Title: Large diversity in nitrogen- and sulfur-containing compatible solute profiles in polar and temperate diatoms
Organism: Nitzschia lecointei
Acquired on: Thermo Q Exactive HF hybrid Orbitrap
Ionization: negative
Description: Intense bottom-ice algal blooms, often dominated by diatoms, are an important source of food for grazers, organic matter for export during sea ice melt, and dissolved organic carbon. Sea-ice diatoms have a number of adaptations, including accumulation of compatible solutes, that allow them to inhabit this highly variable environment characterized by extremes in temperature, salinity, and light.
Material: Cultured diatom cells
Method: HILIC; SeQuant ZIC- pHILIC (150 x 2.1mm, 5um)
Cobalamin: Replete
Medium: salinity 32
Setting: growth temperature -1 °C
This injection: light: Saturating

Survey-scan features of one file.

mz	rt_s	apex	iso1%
100.003	5	7.0e5	-
154.061	5	6.8e5	-
164.082	5	6.1e5	-
121.028	5	4.4e5	-
141.019	5	3.7e5	-
124.014	5	3.5e5	-
138.019	5	3.0e5	-
112.014	5	3.0e5	-
109.998	5	2.2e5	-
88.003	6	6.8e5	-
101.023	6	6.5e5	-
103.003	6	6.1e5	-
115.920	6	5.8e5	-
87.019	6	5.7e5	-
92.049	6	5.4e5	-
226.054	6	4.4e5	-
111.008	6	4.3e5	-
87.044	6	4.2e5	-
112.003	6	4.2e5	-
132.899	6	3.9e5	-
99.008	6	3.9e5	-
123.008	6	3.5e5	-
146.024	6	3.4e5	-
89.023	6	2.5e5	-
125.023	6	2.4e5	-
115.039	6	2.3e5	-
113.023	6	2.1e5	-
98.955	6	2.1e5	-
228.070	6	1.8e5	-
139.998	6	1.7e5	-
157.011	6	1.6e5	-
112.985	6	1.5e5	-
139.003	6	1.4e5	-
181.991	6	1.4e5	-
198.023	6	1.3e5	-
127.003	6	1.2e5	-
103.039	6	1.1e5	-
224.039	6	9.2e4	-
127.039	6	6.4e4	-
148.112	7	5.3e4	-
114.935	9	6.2e5	-
61.017	10	6.1e5	-
227.564	10	1.4e5	-
227.202	10	1.2e5	-
293.177	10	1.0e5	-
60.869	11	4.9e5	-
116.933	11	3.8e5	-
283.637	11	9.2e4	-
76.969	12	5.7e5	-
61.017	12	3.3e5	-
336.327	12	9.7e4	-
61.028	13	1.7e5	-
60.978	13	2.0e5	-
227.560	13	1.9e5	-
61.007	13	1.3e5	-
60.973	14	1.4e5	-
132.056	15	5.7e5	-
148.051	15	2.9e5	-
136.051	15	2.7e5	-
107.024	15	1.5e5	-
124.051	16	2.3e5	-
61.027	17	2.9e5	-
283.630	17	8.7e4	-
60.967	18	6.0e5	-
91.021	18	2.4e5	-
61.004	18	2.4e5	-
206.163	18	1.1e5	-
178.902	18	1.0e5	-
130.040	19	3.3e5	-
107.043	19	3.0e5	-
122.035	19	1.8e5	-
227.557	20	1.8e5	-
256.847	20	9.9e4	-
201.906	21	2.0e5	-
227.201	21	1.4e5	-
118.932	21	8.8e4	-
109.941	21	7.9e4	-
121.051	22	4.6e5	-
120.056	22	4.1e5	-
171.067	22	3.6e5	-
159.067	22	2.5e5	-
186.078	22	2.0e5	-
82.040	24	6.5e5	-
60.947	28	3.5e5	-
138.910	28	2.1e5	-
100.985	28	1.5e5	-
60.869	30	6.6e5	-
61.027	30	2.9e5	-
115.003	30	2.5e5	-
61.005	30	2.5e5	-
227.551	30	1.9e5	-
60.973	30	1.3e5	-
198.078	32	9.1e4	-
61.115	32	7.0e5	-
195.905	34	1.5e5	-
227.547	35	1.6e5	-
60.956	36	3.4e5	-
201.906	37	1.2e5	-
82.029	39	4.8e5	-
120.056	39	4.7e5	-
